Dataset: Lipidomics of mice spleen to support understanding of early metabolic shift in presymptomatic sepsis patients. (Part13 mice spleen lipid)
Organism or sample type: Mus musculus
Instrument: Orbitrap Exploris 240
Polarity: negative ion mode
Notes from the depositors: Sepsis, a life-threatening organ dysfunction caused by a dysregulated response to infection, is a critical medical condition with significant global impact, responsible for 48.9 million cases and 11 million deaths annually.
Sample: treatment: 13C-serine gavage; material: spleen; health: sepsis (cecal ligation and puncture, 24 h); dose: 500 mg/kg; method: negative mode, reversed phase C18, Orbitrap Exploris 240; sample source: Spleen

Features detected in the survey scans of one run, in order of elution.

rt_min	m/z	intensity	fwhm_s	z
10.58	1121.135	3.7e5	18	1
10.58	1129.172	3.0e5	16	-
10.58	952.143	2.3e5	9	-
10.58	966.490	1.8e5	12	-
10.58	1152.128	1.8e5	15	-
10.58	919.495	1.7e5	12	-
10.58	1067.220	1.6e5	8	-
10.59	1025.169	8.4e5	8	1
10.59	1166.122	6.7e5	18	-
10.59	1026.147	4.5e5	3	-
10.60	595.101	1.2e6	8	1
10.61	1029.168	2.7e5	8	-
10.61	1102.116	2.1e5	22	1
10.61	892.177	1.5e5	5	-
10.62	641.106	3.4e5	7	1
10.62	1129.113	3.0e5	16	1
10.62	1141.082	2.6e5	27	-
10.62	1138.146	1.8e5	10	-
10.62	1089.125	1.5e5	8	-
10.64	1142.084	4.6e5	24	-
10.64	1144.082	4.1e5	23	-
10.65	840.612	3.5e5	12	1
10.65	945.182	1.7e5	9	-
10.65	1128.110	1.7e5	8	-
10.66	860.541	2.3e5	8	1
10.67	878.132	2.2e5	12	1
10.67	970.191	2.0e5	12	-
10.69	1011.200	2.7e5	10	-
10.69	1014.198	1.7e5	12	-
10.69	864.612	1.5e5	12	1
10.71	877.138	3.2e5	12	-
10.72	893.155	1.1e6	10	1
10.72	965.195	1.0e6	11	1
10.72	876.145	3.9e5	10	-
10.72	803.104	3.8e5	11	1
10.72	1146.086	2.5e5	16	1
10.72	1012.201	2.4e5	10	1
10.73	875.144	4.1e5	12	-
10.73	1140.080	2.7e5	27	-
10.73	584.526	2.2e5	11	1
10.74	1138.064	3.1e5	10	1
10.74	231.932	2.2e5	3	-
10.75	1136.064	2.1e5	9	1
10.89	988.046	2.8e5	11	1
10.89	866.627	1.9e5	14	1
10.90	764.581	1.3e6	13	1
10.90	996.077	2.1e5	11	1
10.90	818.591	2.0e5	22	1
10.92	743.139	5.4e5	11	1
10.92	977.152	3.0e5	9	1
10.92	986.048	2.4e5	10	1
10.94	891.176	2.2e5	10	1
10.95	998.075	2.1e5	10	1
10.95	811.530	1.7e5	12	-
10.95	801.126	1.5e5	11	-
10.96	872.497	2.1e5	11	1
10.98	856.606	5.8e5	12	1
10.98	810.527	3.4e5	11	-
10.98	1131.131	2.8e5	10	1
11.00	256.955	5.6e5	142	-
11.00	953.121	5.2e5	13	1
11.01	221.842	5.3e5	146	-
11.03	493.242	3.5e5	30	1
11.03	299.002	3.0e5	48	-
11.03	880.501	2.3e5	13	1
11.03	1063.136	1.9e5	26	1
11.04	219.845	8.1e5	144	-
11.04	1071.167	7.7e5	10	1
11.04	818.531	3.5e5	11	1
11.04	255.822	2.2e5	112	-
11.04	1061.137	1.6e5	23	1
11.05	842.529	2.8e5	12	1
11.05	261.892	2.4e5	146	-
11.06	221.025	4.6e5	35	-
11.06	239.949	2.9e5	16	-
11.06	229.920	2.6e5	107	-
11.06	352.853	2.0e5	5	-
11.06	1162.054	1.8e5	11	1
11.06	904.502	1.8e5	12	1
11.06	229.874	1.8e5	140	-
11.06	716.328	1.7e5	9	1
11.08	210.950	6.2e5	142	-
11.08	1139.153	3.5e5	25	1
11.08	1088.158	2.3e5	25	-
11.08	1090.158	2.2e5	26	-
11.08	346.018	1.6e5	32	-
11.12	1089.160	2.0e5	27	-
11.14	858.581	2.8e5	11	1
11.14	1142.154	2.3e5	23	-
11.14	920.554	1.5e5	14	1
11.16	983.205	1.5e5	11	1
11.18	1141.154	3.6e5	25	-
11.18	1187.135	2.2e5	15	1
11.18	1208.059	1.7e5	13	1
11.20	1196.031	2.2e5	13	1
11.22	1198.030	3.5e5	11	1
11.25	882.622	1.6e5	19	1
11.34	776.558	7.8e5	40	1
11.34	1073.167	3.0e5	13	-
11.37	1074.167	2.1e5	12	-
11.39	1006.105	2.3e5	11	1
11.42	977.152	1.3e6	11	1
11.44	996.077	9.8e5	11	1
11.44	976.019	3.2e5	11	1
11.44	949.158	2.8e5	12	1
11.44	861.183	2.4e5	10	1
11.44	815.178	2.1e5	10	1
11.44	1002.100	1.8e5	11	1
11.45	978.018	4.8e5	11	1
11.46	981.151	2.5e5	11	-
11.46	1010.128	2.4e5	11	1
11.48	863.183	1.6e5	10	-
11.54	840.612	3.6e5	15	1
11.54	816.612	1.7e5	20	-
11.55	752.559	4.0e5	13	1
11.60	207.837	5.5e5	108	-
11.60	205.840	5.0e5	109	-
11.60	235.926	4.4e5	151	-
11.60	217.866	3.3e5	107	-
11.60	225.897	3.3e5	4	-
11.60	239.949	3.2e5	4	-
11.60	231.918	1.9e5	106	-
11.63	352.853	1.5e5	4	-
11.71	700.528	8.8e5	14	1
11.73	1139.154	1.9e5	31	1
11.78	792.554	7.0e5	11	1
11.79	768.554	8.2e5	13	-
11.80	778.574	2.7e5	17	1
11.82	1198.029	2.5e5	11	-
11.82	1200.028	1.6e5	11	-
11.83	769.558	4.2e5	12	-
11.83	1029.157	3.7e5	20	1
11.85	1199.030	1.8e5	12	-
11.85	1196.031	1.7e5	10	-
11.86	1028.159	6.8e5	20	-
11.89	263.889	1.7e5	112	-
11.92	502.138	2.7e5	54	-
11.92	1071.168	1.5e5	22	1
11.93	1229.204	1.8e5	12	1
11.94	882.622	5.0e5	14	1
11.94	215.868	4.7e5	112	-
11.94	492.109	2.0e5	47	-
11.94	209.834	1.8e5	107	-
11.94	1115.212	1.8e5	10	-
11.95	818.531	6.6e5	12	-
11.95	886.518	2.3e5	11	1
11.95	504.135	1.7e5	58	1
11.96	1116.212	2.3e5	9	1
11.96	1231.202	2.3e5	11	-
11.96	494.106	2.2e5	27	-
11.97	880.501	4.0e5	12	1
11.98	819.534	3.4e5	11	1
11.98	948.489	2.7e5	12	1
11.99	1057.224	2.0e5	14	-
12.00	1058.224	2.5e5	13	1
12.04	804.631	3.2e5	12	1
12.04	257.819	2.3e5	111	-
12.05	816.611	2.0e5	14	1
12.08	803.628	6.3e5	13	-
12.08	829.643	2.0e5	14	1
12.09	1028.191	6.6e5	6	1
12.09	341.049	2.6e5	150	-
12.09	726.544	2.2e5	20	1
12.10	1079.188	1.1e6	11	1
12.10	776.559	1.0e6	12	1
12.10	965.194	7.3e5	16	1
12.10	893.155	5.5e5	11	1
12.10	1001.171	5.3e5	11	1
12.10	780.554	2.5e5	11	-
12.10	1141.063	1.7e5	12	-
12.11	1127.169	6.0e5	11	1
12.11	875.144	2.1e5	14	1
12.12	702.544	2.0e5	16	-
12.12	1099.172	1.7e5	11	1
12.13	1100.089	7.6e5	9	1
12.13	1138.063	5.6e5	12	1
12.13	1092.059	3.7e5	11	1
12.13	1136.065	3.5e5	11	1
12.13	1090.060	3.2e5	9	1
12.13	1110.120	2.7e5	9	1
12.13	1062.065	1.7e5	12	1
12.15	953.121	2.0e5	41	-
12.16	1128.039	1.8e5	11	1
12.17	874.578	2.0e5	13	1
12.19	954.122	1.8e5	18	1
12.22	1196.030	1.5e5	11	-
12.23	1025.161	1.4e6	13	1
12.27	1198.029	2.2e5	12	1
12.28	1232.197	2.0e5	12	-
12.28	1229.204	1.8e5	12	-
12.28	1116.213	1.7e5	11	1
12.28	1162.218	1.6e5	12	1
12.32	1230.206	2.2e5	11	1
12.52	726.544	4.5e5	14	1
12.52	923.646	2.3e5	14	1
12.53	1007.235	2.8e5	12	-
12.53	1060.161	1.7e5	13	-
12.54	1064.189	4.8e5	10	1
12.54	1051.117	2.5e5	12	1
12.54	1106.138	1.9e5	11	1
12.55	1036.096	1.1e6	14	1
12.55	1034.098	7.6e5	13	1
12.55	1096.107	1.9e5	12	1
12.55	1070.205	1.6e5	12	1
12.55	1061.140	1.6e5	12	1
12.55	1094.109	1.6e5	12	1
12.56	1026.162	9.9e5	11	1
12.56	1025.161	9.5e5	12	-
12.56	752.559	8.3e5	12	1
12.56	1139.153	2.7e5	12	-
12.57	1059.157	3.3e5	11	-
12.57	1008.236	2.4e5	11	-
12.57	1161.055	2.2e5	12	1
12.59	1039.093	4.6e5	14	1
12.59	1104.138	2.0e5	11	1
12.59	1067.122	1.6e5	12	1
12.60	1141.142	3.5e5	12	1
12.60	1009.234	2.5e5	11	1
12.60	1063.135	1.9e5	10	-
12.60	1089.155	1.5e5	11	1
12.61	1160.053	2.1e5	12	-
12.61	1068.200	1.9e5	11	1
12.62	829.643	1.7e5	14	1
12.64	1052.173	2.0e5	11	-
12.64	372.901	1.9e5	155	-
12.64	900.593	1.6e5	32	-
12.68	1053.169	2.5e5	11	-
12.68	778.574	1.9e5	13	-
12.68	502.859	1.6e5	51	-
12.70	1051.175	1.9e5	9	-
12.70	1060.064	1.7e5	9	1
12.71	1062.066	2.7e5	9	1
12.74	1024.178	2.7e5	11	-
12.77	1093.058	1.2e6	13	-
12.77	1095.055	6.1e5	11	1
12.78	1084.166	9.0e5	11	1
12.78	897.152	1.7e5	13	-
12.79	1030.190	1.1e6	12	-
12.79	1090.060	1.1e6	12	1
12.79	862.557	2.8e5	14	-
12.79	924.528	1.8e5	13	1
12.81	1094.056	1.0e6	11	-
12.83	971.190	2.6e5	9	-
12.83	1008.165	1.9e5	12	-
12.83	863.560	1.7e5	13	1
12.99	610.541	3.7e5	12	1
13.02	1086.164	1.9e5	5	-
13.04	908.637	1.7e5	16	1
13.05	1090.060	1.4e6	7	1
13.05	1111.118	9.3e5	7	1
13.05	1055.092	2.5e5	8	1
13.05	1139.067	1.8e5	14	1
13.06	1057.091	3.3e5	7	1
13.06	897.153	1.5e5	9	1
13.07	803.105	5.8e5	7	-
13.07	1037.195	3.3e5	6	1
13.07	1178.178	2.9e5	5	-
13.07	1024.178	2.5e5	9	-
13.07	1127.170	1.9e5	10	1
13.07	859.625	1.9e5	12	1
13.07	378.918	1.7e5	75	-
13.08	1110.117	1.0e6	7	-
13.08	1152.021	7.6e5	6	1
13.08	1150.020	5.3e5	5	1
13.08	1160.052	4.9e5	6	1
13.08	728.559	3.0e5	8	1
13.08	1016.197	2.1e5	9	-
13.08	1128.034	2.0e5	7	1
13.08	972.190	1.9e5	5	-
13.08	718.539	1.9e5	7	1
13.08	1136.066	1.7e5	14	1
13.08	1254.100	1.6e5	6	1
13.09	1138.066	2.3e5	16	-
13.09	1066.135	2.1e5	8	1
13.10	1088.155	4.8e5	7	1
13.11	1252.104	2.6e5	5	1
13.11	310.931	2.5e5	72	-
13.11	1250.104	2.0e5	6	1
13.11	1242.073	1.6e5	5	-
13.12	1232.196	4.3e5	5	-
13.12	1152.188	3.4e5	5	-
13.12	1180.205	2.8e5	5	1
13.12	1120.209	2.7e5	4	1
13.12	492.109	1.9e5	19	-
13.12	752.341	1.5e5	3	-
13.13	928.080	3.1e5	3	-
13.13	917.186	3.1e5	3	-
13.13	926.082	2.6e5	3	1
13.13	919.185	1.9e5	3	-
13.13	939.109	1.8e5	4	-
13.13	1193.097	1.8e5	3	-
13.13	1351.135	1.6e5	5	1
13.14	1290.171	2.4e5	7	-
13.14	1293.166	2.0e5	5	1
13.16	776.559	6.6e5	6	1
13.16	1235.143	4.7e5	5	1
13.16	1222.186	2.1e5	7	-
13.17	1184.125	8.8e5	8	1
13.17	1193.157	7.8e5	9	-
13.17	683.172	5.7e5	5	1
13.18	858.622	4.1e5	16	-
13.19	1100.427	1.1e6	3	-
13.19	1217.109	1.1e6	3	1
13.19	1163.215	9.7e5	4	-
13.19	201.071	9.2e5	3	-
13.19	877.209	8.4e5	5	1
13.19	983.115	8.1e5	5	-
13.19	1211.264	6.0e5	5	1
13.19	1133.247	6.0e5	3	-
13.19	752.559	5.7e5	5	-
13.19	288.936	4.1e5	7	-
13.19	339.199	4.0e5	12	-
13.20	935.110	1.2e6	5	-
13.20	955.121	1.1e6	5	1
13.20	203.074	1.0e6	4	-
13.20	954.123	1.0e6	5	-
13.20	1216.102	8.6e5	6	-
13.20	1153.188	8.4e5	5	-
13.20	800.625	8.2e5	5	1
13.20	1237.143	8.0e5	7	1
13.20	884.637	4.3e5	7	-
13.20	874.513	3.9e5	6	-
13.20	1124.268	3.7e5	5	-
13.20	1215.251	3.6e5	7	-
13.21	1198.189	1.2e6	8	1
13.21	936.111	1.1e6	5	1
13.21	953.122	1.0e6	6	-
13.21	227.493	5.0e5	5	-
13.21	1205.133	3.4e5	7	-
13.22	1087.217	1.2e6	5	1
13.22	812.541	1.2e6	5	-
13.22	1174.233	9.3e5	7	-
13.22	981.117	8.2e5	5	1
13.22	922.149	7.2e5	4	-
13.22	921.149	6.9e5	3	-
13.22	1033.181	5.8e5	3	-
13.23	1064.137	9.5e5	6	-
13.23	1085.215	9.4e5	5	1
13.23	1223.184	5.6e5	8	-
13.23	1241.142	4.5e5	6	-
13.23	1194.153	3.0e5	4	-
13.24	770.570	7.2e5	9	-
13.24	991.202	5.3e5	3	1
13.24	1203.126	3.2e5	4	-
13.25	1381.856	6.5e5	4	1
13.25	662.573	4.1e5	3	-
13.26	764.559	4.2e5	3	-
13.26	1201.114	4.0e5	2	-
13.26	996.076	2.7e5	3	1
13.26	297.153	1.9e5	8	-
13.28	778.575	1.1e6	6	1
13.28	843.660	6.5e5	4	1
13.28	1212.157	4.0e5	14	-
13.28	1199.112	2.7e5	3	-
13.28	995.077	2.4e5	5	-
13.28	1355.840	1.7e5	3	-
13.29	1289.171	7.6e5	15	-
13.29	794.570	5.3e5	5	1
13.29	820.584	5.1e5	4	1
13.29	1294.164	3.5e5	16	1
13.29	911.650	1.7e5	4	-
13.30	1221.186	5.0e5	7	-
13.30	817.645	4.6e5	4	1
13.30	1161.054	3.0e5	4	-
13.30	1058.224	2.7e5	4	1
13.31	1031.189	1.1e6	5	1
13.31	880.141	9.2e5	3	-
13.31	857.675	5.9e5	5	1
13.31	1024.177	4.9e5	3	-
13.31	1084.184	4.5e5	7	-
13.31	1100.092	4.2e5	3	-
13.31	1041.206	3.7e5	6	1
13.31	493.242	2.8e5	14	-
13.31	1057.225	2.4e5	5	-
13.31	1040.212	2.4e5	5	-
13.31	1111.118	2.2e5	4	-
13.32	842.628	6.0e5	4	1
13.32	949.164	5.8e5	5	1
13.32	920.644	4.1e5	4	1
13.32	869.646	2.8e5	3	1
13.32	1160.161	2.7e5	8	-
13.32	256.955	2.1e5	14	-
13.32	1146.098	2.0e5	5	-
13.33	221.025	2.8e5	18	-
13.33	868.644	2.3e5	5	-
13.33	1216.157	1.7e5	7	-
13.33	502.138	1.6e5	12	-
13.33	846.625	1.5e5	3	-
13.34	1290.172	7.7e5	15	1
13.34	805.594	1.9e5	4	-
13.35	688.589	5.3e5	5	1
13.35	219.846	2.3e5	16	-
13.35	205.840	1.5e5	6	-
13.36	242.943	5.5e5	153	-
13.36	1234.190	4.8e5	8	-
13.36	1240.168	3.6e5	18	-
13.36	1253.102	3.2e5	8	1
13.36	609.557	3.1e5	8	-
13.36	678.559	2.0e5	3	-
13.36	372.901	1.7e5	8	-
